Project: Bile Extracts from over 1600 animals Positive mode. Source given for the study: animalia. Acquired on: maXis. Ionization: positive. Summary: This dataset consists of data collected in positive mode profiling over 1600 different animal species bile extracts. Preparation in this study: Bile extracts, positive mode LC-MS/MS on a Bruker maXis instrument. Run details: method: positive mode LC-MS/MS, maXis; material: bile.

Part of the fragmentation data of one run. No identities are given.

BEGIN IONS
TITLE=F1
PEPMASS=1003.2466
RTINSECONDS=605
167.060 1
223.066 1
225.046 1
239.097 1
281.054 1
285.010 2
297.081 1
299.062 4
300.062 2
301.059 2
355.069 10
356.070 6
357.067 5
358.062 1
359.029 4
360.027 2
361.020 2
371.099 4
372.101 2
373.094 2
374.084 1
429.087 2
430.085 2
431.084 2
445.122 2
446.114 1
447.111 1
1003.245 100
END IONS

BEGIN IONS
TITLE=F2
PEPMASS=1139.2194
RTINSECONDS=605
507.077 4
541.116 10
542.117 5
543.125 3
615.127 4
1003.245 100
1004.247 79
1005.097 5
1005.246 76
1006.128 7
1006.249 40
1007.246 13
1008.250 8
1009.242 3
END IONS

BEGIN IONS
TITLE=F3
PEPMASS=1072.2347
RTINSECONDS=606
433.072 12
435.073 4
467.097 22
468.095 10
469.096 7
507.092 35
508.092 17
509.094 11
510.096 4
541.119 100
542.119 53
543.117 34
544.117 9
545.117 5
581.113 12
582.109 9
583.114 5
615.133 31
616.136 15
617.136 12
689.156 5
1003.248 53
1004.070 4
1004.243 48
1005.246 44
1006.243 28
1007.244 17
1008.235 6
END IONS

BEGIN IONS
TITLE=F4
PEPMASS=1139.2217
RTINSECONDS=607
226.951 4
467.096 4
507.065 4
507.094 6
541.117 18
542.120 8
543.111 6
615.138 4
1003.022 4
1003.074 7
1003.245 100
1004.000 3
1004.107 10
1004.250 85
1005.112 7
1005.247 71
1006.101 4
1006.244 40
1007.254 20
1008.245 7
END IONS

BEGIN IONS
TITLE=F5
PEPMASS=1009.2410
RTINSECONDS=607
1004.245 9
1005.242 91
1006.069 6
1006.243 100
1007.241 69
1009.243 15
END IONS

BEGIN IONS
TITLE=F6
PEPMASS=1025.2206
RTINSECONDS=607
137.008 7
211.015 6
226.951 7
295.110 5
433.020 5
433.081 9
467.100 43
468.092 8
469.091 9
507.089 31
508.095 18
509.091 5
510.093 5
541.119 100
542.058 13
542.114 40
543.112 40
544.135 10
581.111 13
582.079 5
582.119 8
583.075 7
615.133 32
616.140 23
617.140 20
618.127 6
691.145 7
1022.190 5
END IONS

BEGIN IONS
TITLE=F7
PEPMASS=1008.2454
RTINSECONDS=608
1003.254 5
1004.104 6
1004.245 61
1005.244 100
1006.245 74
1008.241 22
END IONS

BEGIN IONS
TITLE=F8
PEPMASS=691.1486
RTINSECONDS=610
158.967 4
216.921 7
218.913 4
226.954 15
229.049 3
241.088 4
357.074 3
359.067 5
360.016 4
361.020 6
432.076 4
687.436 4
689.016 7
689.067 11
689.156 100
691.154 45
END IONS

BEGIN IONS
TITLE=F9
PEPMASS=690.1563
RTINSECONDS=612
149.048 8
167.057 7
184.070 6
216.923 19
225.045 10
226.044 7
226.950 20
227.034 9
239.063 6
239.091 9
240.096 8
242.091 7
300.063 6
301.046 9
356.060 11
357.067 8
358.055 9
360.031 15
360.985 8
361.022 28
362.022 22
363.003 6
431.069 7
432.080 8
433.082 7
686.440 20
687.455 9
690.158 100
END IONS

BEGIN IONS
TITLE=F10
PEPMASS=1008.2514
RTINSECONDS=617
124.120 3
158.964 6
226.952 21
264.930 3
294.943 9
338.892 5
355.081 3
361.010 4
362.913 7
370.950 4
392.892 7
396.925 4
430.904 13
432.936 4
498.889 4
566.865 6
807.067 3
1003.248 7
1004.085 5
1004.250 56
1005.045 5
1005.250 100
1005.977 4
1006.119 11
1006.248 70
END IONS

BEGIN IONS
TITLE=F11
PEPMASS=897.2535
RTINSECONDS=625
158.953 3
216.925 7
226.953 20
270.974 6
285.013 4
299.053 5
300.061 5
301.047 6
302.056 3
352.894 4
354.904 4
355.069 9
356.062 8
357.062 5
358.072 4
360.042 5
362.931 3
371.090 5
372.102 5
373.070 4
374.078 4
420.900 5
422.886 3
429.091 5
431.086 7
556.866 3
895.640 3
897.250 100
END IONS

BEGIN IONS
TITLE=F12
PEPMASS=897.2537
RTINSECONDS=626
135.012 7
200.950 5
216.921 22
226.914 10
226.956 42
239.094 5
294.941 8
299.067 17
354.891 7
355.066 24
356.062 8
357.064 13
358.077 6
359.025 15
360.016 8
361.020 7
362.015 7
362.929 6
372.103 5
373.095 6
375.082 5
420.876 6
429.080 5
431.093 11
460.871 5
894.710 12
895.695 7
897.258 100
END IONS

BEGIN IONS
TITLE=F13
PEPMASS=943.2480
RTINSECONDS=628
158.970 7
167.053 5
200.956 4
225.044 7
226.949 21
237.080 14
238.077 8
270.985 11
294.943 6
299.056 7
300.063 9
301.043 5
355.064 22
356.060 5
357.024 6
358.068 6
359.030 8
362.917 5
371.100 12
373.081 4
373.126 5
375.087 6
404.905 6
430.080 5
431.078 7
625.510 6
808.586 7
943.251 100
END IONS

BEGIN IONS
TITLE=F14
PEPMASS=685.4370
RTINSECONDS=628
135.008 6
158.966 21
175.035 5
176.067 5
196.965 5
205.047 6
216.924 14
218.923 8
225.049 8
226.954 28
239.101 16
243.940 6
299.037 5
340.970 8
343.022 6
343.230 7
355.056 13
356.072 7
358.994 9
359.032 12
361.029 7
416.053 5
431.091 6
685.436 100
END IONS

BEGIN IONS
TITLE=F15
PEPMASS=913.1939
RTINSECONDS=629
135.000 4
200.943 2
223.065 7
224.061 3
225.048 5
226.950 10
239.095 2
270.982 2
286.007 5
299.059 11
300.060 5
301.055 4
303.002 2
355.063 8
356.068 5
357.063 6
359.020 7
359.066 3
360.029 4
361.028 7
371.095 5
372.107 5
373.085 5
374.063 3
429.090 3
431.087 4
437.188 2
913.197 100
END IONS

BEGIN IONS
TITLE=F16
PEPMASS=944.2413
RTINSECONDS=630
135.009 5
158.966 5
167.048 5
167.063 8
200.955 14
225.053 5
226.038 6
226.950 17
237.075 6
239.078 8
270.946 7
270.984 9
294.942 9
299.023 5
299.062 8
336.927 5
355.068 16
356.066 12
357.057 5
361.025 7
371.097 11
556.974 5
625.518 8
808.583 8
944.247 100
END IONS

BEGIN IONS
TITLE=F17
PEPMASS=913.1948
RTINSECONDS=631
167.061 1
223.062 4
224.067 2
225.040 3
226.954 2
285.010 2
297.083 1
299.064 6
300.050 4
301.054 2
341.015 1
355.069 8
356.072 7
357.062 6
358.059 2
359.028 5
360.028 3
361.030 2
371.100 3
372.104 2
373.092 3
374.082 1
429.087 2
430.062 2
430.090 3
431.089 2
447.116 1
913.194 100
END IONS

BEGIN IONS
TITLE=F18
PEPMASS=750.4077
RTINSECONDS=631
135.008 4
226.952 9
270.977 7
693.369 4
709.382 100
710.279 7
710.385 48
711.378 68
712.336 6
712.380 17
713.359 5
750.413 4
END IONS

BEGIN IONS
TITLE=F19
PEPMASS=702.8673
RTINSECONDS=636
107.967 3
158.967 33
162.057 3
226.952 100
227.952 5
294.943 11
362.930 4
END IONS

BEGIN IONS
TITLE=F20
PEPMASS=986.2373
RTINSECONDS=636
167.060 10
225.042 12
226.951 10
239.098 26
241.096 5
295.107 6
299.055 17
300.047 6
301.060 9
302.059 6
352.876 5
355.066 11
356.066 9
357.064 9
358.066 6
359.035 9
360.046 8
361.024 13
429.058 5
429.091 13
430.091 6
431.080 8
468.089 5
469.108 5
493.060 6
504.112 6
505.098 7
986.230 100
END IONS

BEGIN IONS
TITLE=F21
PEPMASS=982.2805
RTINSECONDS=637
149.050 16
167.061 34
225.041 49
226.954 16
227.039 17
239.052 11
239.096 100
240.095 42
241.089 12
285.017 16
295.107 12
299.061 95
300.063 26
301.059 26
341.016 11
355.072 98
356.064 24
357.072 22
359.025 63
360.030 35
415.034 23
416.040 15
429.086 55
430.085 29
431.091 19
491.056 12
503.105 30
505.114 12
END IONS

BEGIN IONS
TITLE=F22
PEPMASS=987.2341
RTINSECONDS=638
158.971 4
167.058 5
226.954 8
227.041 6
239.099 10
240.096 4
241.095 5
242.098 4
299.063 7
300.057 8
301.058 8
302.060 3
306.891 3
355.073 4
356.055 6
359.038 4
360.018 3
361.022 6
362.024 3
416.046 4
418.029 4
429.090 3
430.087 3
432.084 3
505.106 5
985.023 9
985.241 100
987.237 76
END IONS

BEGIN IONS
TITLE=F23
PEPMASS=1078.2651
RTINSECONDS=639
223.061 1
225.045 1
239.094 1
281.046 1
285.006 1
299.057 1
300.061 1
301.067 1
355.068 6
356.070 3
357.065 3
358.048 1
359.029 2
360.031 1
361.026 2
362.024 1
371.096 2
372.098 1
373.085 2
374.104 1
429.087 2
430.085 2
431.082 2
432.084 1
447.105 1
448.114 1
504.107 1
1078.264 100
END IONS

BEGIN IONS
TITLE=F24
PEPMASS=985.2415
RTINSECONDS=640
167.058 22
225.016 6
225.043 17
226.045 7
239.096 29
240.094 11
241.085 7
299.061 40
300.062 21
301.023 6
301.060 16
355.069 23
356.039 7
356.072 18
357.070 22
359.005 14
359.029 27
360.033 10
361.033 10
373.087 6
415.041 8
416.033 6
417.029 5
429.091 13
430.085 12
431.080 14
504.105 5
985.234 100
END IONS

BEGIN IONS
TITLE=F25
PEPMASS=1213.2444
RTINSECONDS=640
507.093 4
541.087 6
541.124 14
542.124 7
543.112 12
581.105 8
583.091 3
615.130 5
616.134 4
1077.104 7
1077.266 91
1078.270 83
1078.968 3
1079.116 9
1079.265 100
1080.267 38
1081.260 19
1082.264 8
1083.242 3
END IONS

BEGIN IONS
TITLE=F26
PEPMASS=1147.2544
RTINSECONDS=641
211.021 7
433.076 7
467.098 29
468.105 14
469.098 6
507.093 16
541.120 100
542.120 58
543.120 39
544.116 15
581.111 34
582.109 22
583.108 15
584.109 5
615.134 39
616.140 24
617.141 18
618.139 7
655.126 13
656.137 9
657.117 5
689.164 9
1077.267 49
1078.272 53
1079.266 50
1080.266 29
1081.270 14
1082.280 7
END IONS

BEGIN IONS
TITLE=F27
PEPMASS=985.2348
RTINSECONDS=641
167.056 19
168.054 5
225.039 10
226.048 5
227.042 7
239.095 29
240.096 12
241.089 5
295.099 6
299.063 28
300.061 14
301.063 15
355.067 19
356.068 15
357.063 11
359.025 19
360.020 7
361.023 9
369.119 5
415.025 6
416.041 8
417.028 6
429.058 9
429.089 17
430.085 8
431.086 7
504.111 6
985.231 100
END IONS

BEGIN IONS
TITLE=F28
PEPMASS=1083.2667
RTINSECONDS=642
1078.267 19
1079.266 97
1080.267 100
1081.263 73
1083.271 17
END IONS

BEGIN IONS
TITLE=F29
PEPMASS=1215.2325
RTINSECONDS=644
226.951 11
414.000 5
430.916 7
467.100 7
494.930 6
530.965 5
541.044 8
541.110 14
542.101 8
543.102 8
566.887 6
581.081 5
582.109 6
583.085 6
615.110 8
617.137 6
654.932 6
1077.088 7
1077.264 68
1078.052 5
1078.166 15
1078.260 96
1079.170 25
1079.256 100
1080.262 52
1081.246 29
1082.282 9
END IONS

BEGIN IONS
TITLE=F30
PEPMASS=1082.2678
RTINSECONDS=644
226.956 6
406.959 4
1077.267 12
1078.022 3
1078.267 65
1078.969 4
1079.062 4
1079.261 100
1079.995 4
1080.262 74
1082.254 28
END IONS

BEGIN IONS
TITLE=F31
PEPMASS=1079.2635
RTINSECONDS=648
226.944 11
294.919 5
301.079 5
355.012 5
415.972 5
446.104 7
447.128 6
668.873 5
803.503 5
1076.443 5
1077.096 8
1077.271 100
1079.269 75
END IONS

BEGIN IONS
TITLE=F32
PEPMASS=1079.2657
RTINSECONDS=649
116.073 5
118.095 5
158.966 8
200.950 7
225.043 5
226.953 26
294.945 5
355.067 11
356.060 9
359.031 8
362.913 8
429.082 5
430.912 9
431.082 8
515.072 6
656.846 5
745.208 5
809.584 5
1076.924 6
1077.023 5
1077.263 87
1079.274 100
END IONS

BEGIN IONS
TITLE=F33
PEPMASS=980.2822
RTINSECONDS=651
149.046 10
167.038 10
167.059 30
221.087 18
225.040 42
226.040 16
226.952 11
239.094 91
240.093 14
281.053 16
285.015 11
295.106 16
299.061 100
300.055 19
344.976 12
355.066 65
356.068 28
359.025 57
360.031 15
361.026 19
373.070 11
415.033 28
416.038 13
429.087 52
430.085 10
431.088 13
503.108 23
504.115 18
END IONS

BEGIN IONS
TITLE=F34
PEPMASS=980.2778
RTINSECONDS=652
167.059 48
225.046 37
226.042 11
226.954 18
227.024 10
239.094 93
240.094 30
241.091 10
281.050 15
295.102 13
299.061 100
300.062 44
301.069 16
355.069 76
356.074 13
357.065 15
359.030 68
360.028 26
361.035 9
369.116 10
373.084 12
414.993 10
415.040 21
416.037 13
429.088 50
430.091 24
431.076 9
503.111 22
END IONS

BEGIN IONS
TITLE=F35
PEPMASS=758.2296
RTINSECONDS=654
167.059 53
169.054 9
184.075 19
190.072 10
216.925 8
221.076 7
223.063 11
225.044 34
226.043 7
226.952 16
239.093 28
281.056 7
299.063 100
300.057 30
301.070 12
344.973 12
355.076 18
356.068 10
358.984 8
359.027 65
360.034 14
362.989 8
414.987 7
415.034 19
416.028 8
417.033 11
429.075 28
503.110 11
END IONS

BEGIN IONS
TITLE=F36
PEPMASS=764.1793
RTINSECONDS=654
125.997 7
150.046 9
158.968 20
167.059 16
168.063 13
175.042 8
184.073 10
216.920 9
223.071 8
225.042 13
226.953 35
239.094 23
294.935 8
298.023 11
299.064 26
300.065 24
301.052 19
302.049 10
357.071 7
359.024 11
360.027 10
361.026 13
367.100 7
416.036 14
417.037 8
431.074 9
561.061 8
764.177 100
END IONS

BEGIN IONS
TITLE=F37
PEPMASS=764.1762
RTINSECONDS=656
135.004 6
149.047 10
158.968 12
167.070 7
168.059 14
169.054 6
225.032 7
226.953 30
239.099 12
240.096 9
270.954 6
283.057 7
299.053 24
300.063 16
301.058 10
302.056 10
341.003 10
356.042 6
358.062 6
359.014 10
360.029 8
361.029 17
362.006 6
362.033 7
417.025 13
418.041 6
506.103 6
764.180 100
END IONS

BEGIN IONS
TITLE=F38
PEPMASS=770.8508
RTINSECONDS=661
158.939 4
158.966 31
160.029 3
162.050 5
184.889 3
200.930 3
216.926 4
226.949 100
227.951 5
228.943 4
292.954 7
294.939 18
297.978 3
298.008 3
362.925 13
430.916 8
634.086 3
END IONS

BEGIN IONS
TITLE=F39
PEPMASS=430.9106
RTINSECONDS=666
156.994 10
158.967 100
161.008 7
162.056 15
184.984 5
226.952 54
265.206 6
END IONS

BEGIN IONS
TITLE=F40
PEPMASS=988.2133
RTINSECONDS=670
158.955 11
224.062 9
226.953 22
297.083 6
299.068 17
304.029 6
355.073 8
356.056 11
358.083 8
359.041 7
361.029 14
373.095 8
396.989 6
430.911 6
431.068 11
446.032 6
456.927 6
584.915 5
971.156 6
985.056 5
985.156 13
985.227 38
986.227 40
988.219 100
END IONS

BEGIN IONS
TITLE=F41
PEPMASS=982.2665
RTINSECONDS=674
167.052 25
223.064 46
224.065 15
225.045 37
226.948 12
239.094 22
281.055 11
285.004 14
297.083 17
299.064 63
300.069 25
301.061 17
355.065 100
356.071 31
357.067 23
358.067 16
359.031 42
360.030 19
361.017 12
362.937 10
371.107 56
372.102 15
373.088 30
374.082 11
429.083 46
430.077 11
431.103 11
447.116 12
END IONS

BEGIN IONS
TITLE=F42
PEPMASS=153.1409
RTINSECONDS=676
96.084 12
111.095 6
125.120 8
153.141 100
END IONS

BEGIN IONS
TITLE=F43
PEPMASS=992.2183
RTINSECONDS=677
226.951 4
987.233 6
988.090 5
988.216 63
989.215 100
990.026 4
990.217 62
992.221 16
END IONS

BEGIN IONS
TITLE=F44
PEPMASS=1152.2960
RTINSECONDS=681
223.069 3
225.051 2
297.057 2
297.080 2
299.061 5
300.060 4
301.057 3
355.069 14
356.071 10
357.068 8
358.056 3
359.028 8
360.029 5
361.012 2
371.103 11
372.105 7
373.090 6
374.096 3
375.086 2
429.083 10
430.089 4
431.090 6
432.088 5
445.124 2
446.121 4
447.122 3
504.109 2
1152.291 100
END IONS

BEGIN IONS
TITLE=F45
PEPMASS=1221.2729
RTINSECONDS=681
211.018 9
285.038 9
467.105 29
468.099 12
469.101 12
541.009 8
541.119 100
542.125 61
543.119 36
544.124 10
581.113 13
583.118 9
615.073 8
615.142 34
616.135 26
617.142 16
655.136 39
656.134 21
657.126 23
658.137 8
689.160 8
729.144 12
730.159 10
1151.298 38
1152.294 43
1153.292 41
1154.291 33
1155.291 13
END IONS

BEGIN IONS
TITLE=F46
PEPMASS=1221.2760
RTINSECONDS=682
211.015 8
285.038 14
467.104 26
468.097 14
469.098 8
541.123 100
542.122 56
543.120 34
544.123 11
581.115 11
582.116 7
615.139 31
616.135 18
617.132 15
618.143 8
655.130 30
656.125 24
657.125 16
658.129 8
689.157 10
729.153 12
731.154 7
1151.291 30
1152.288 40
1153.291 34
1154.287 26
1155.289 16
1156.298 8
END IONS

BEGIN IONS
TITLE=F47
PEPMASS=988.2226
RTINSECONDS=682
223.044 6
223.066 13
266.997 6
297.086 9
299.029 8
300.047 7
301.054 13
355.069 19
356.068 23
357.066 25
358.067 13
359.031 9
360.026 6
361.008 6
371.115 10
372.087 7
374.088 7
376.069 8
429.094 11
430.107 11
432.085 7
433.070 6
435.073 6
448.122 7
985.223 8
985.274 7
986.232 9
988.208 100
END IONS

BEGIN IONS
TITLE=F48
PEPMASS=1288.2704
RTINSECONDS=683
468.109 4
469.102 5
541.117 12
542.109 7
543.118 10
581.131 4
582.094 4
615.148 7
617.143 4
655.144 12
656.130 4
670.606 3
677.132 4
691.183 5
731.112 4
1151.071 4
1151.290 88
1152.052 6
1152.288 98
1153.281 100
1153.960 4
1154.086 5
1154.282 60
1155.278 43
1156.191 4
1156.293 14
1157.244 5
1175.267 5
END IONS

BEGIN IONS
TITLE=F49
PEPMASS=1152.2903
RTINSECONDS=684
167.057 3
223.067 2
239.099 3
285.011 2
297.076 2
299.061 9
300.063 5
301.060 5
355.067 14
356.073 7
357.071 8
358.063 4
359.030 6
360.029 3
361.033 3
371.103 11
372.084 6
373.093 8
374.101 2
375.090 2
429.090 5
430.084 8
431.086 4
432.080 2
445.113 4
446.117 3
447.112 3
1152.288 100
END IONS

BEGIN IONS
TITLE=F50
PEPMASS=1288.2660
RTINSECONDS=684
240.969 3
467.101 6
507.108 5
541.119 18
542.118 10
582.114 5
583.108 4
615.133 9
616.142 4
617.157 4
655.113 5
655.140 7
656.159 3
657.156 5
1151.039 3
1151.284 84
1151.986 6
1152.151 14
1152.289 90
1153.001 4
1153.288 100
1154.097 7
1154.294 52
1155.291 29
1156.271 16
1157.120 4
1157.287 4
END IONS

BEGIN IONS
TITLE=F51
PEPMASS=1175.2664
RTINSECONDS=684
211.022 10
213.015 6
239.101 7
285.036 11
359.030 9
360.057 6
467.101 41
468.103 17
469.082 7
470.102 6
541.121 100
542.048 11
542.114 32
543.102 25
544.116 10
545.115 8
581.127 6
615.131 25
616.064 9
616.143 17
618.139 10
655.125 17
656.122 9
657.140 11
659.124 5
691.158 7
692.157 10
729.091 9
END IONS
